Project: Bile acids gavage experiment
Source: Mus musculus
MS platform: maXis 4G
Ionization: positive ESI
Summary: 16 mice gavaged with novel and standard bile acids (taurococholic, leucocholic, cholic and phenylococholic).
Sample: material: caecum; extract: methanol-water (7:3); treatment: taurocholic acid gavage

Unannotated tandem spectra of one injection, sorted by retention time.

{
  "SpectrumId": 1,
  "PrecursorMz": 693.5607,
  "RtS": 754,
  "ions": [[693.5616,100],[691.4998,3],[626.3484,3],[460.1945,3],[425.2138,4],[363.2856,3],[353.2630,19],[335.1444,3],[333.1313,4],[306.1124,3],[295.1647,3],[285.1309,3],[237.1071,5],[226.9519,3],[154.0695,3],[137.1024,3],[135.0033,4],[123.0434,5]]
}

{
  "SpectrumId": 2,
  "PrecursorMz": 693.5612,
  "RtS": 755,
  "ions": [[693.5611,100],[691.4631,2],[495.2680,2],[380.1923,2],[373.2057,2],[363.2819,2],[353.2651,8],[345.1671,2],[337.1309,2],[324.1068,2],[319.1462,2],[313.1531,2],[309.1605,3],[306.9688,2],[281.1340,2],[249.1501,2],[226.9507,3],[163.0018,2]]
}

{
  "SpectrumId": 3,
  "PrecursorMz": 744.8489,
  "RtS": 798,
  "ions": [[704.4942,3],[582.8566,3],[472.9010,8],[405.9184,3],[404.9145,14],[353.9078,4],[336.9292,59],[310.9326,4],[270.9766,4],[270.9493,3],[267.8853,3],[226.9516,20],[202.9619,4],[201.9526,4],[200.9531,100],[184.0789,7],[158.9651,12],[135.0061,4]]
}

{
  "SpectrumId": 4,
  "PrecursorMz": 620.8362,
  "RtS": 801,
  "ions": [[502.2696,28],[485.1882,36],[465.7159,28],[439.8068,32],[377.2412,50],[329.9505,48],[324.1468,31],[321.0057,29],[308.9398,28],[282.8941,61],[280.8915,34],[278.8948,63],[236.9048,72],[226.9491,92],[200.9528,100],[148.0067,57],[123.0801,29],[123.0359,30]]
}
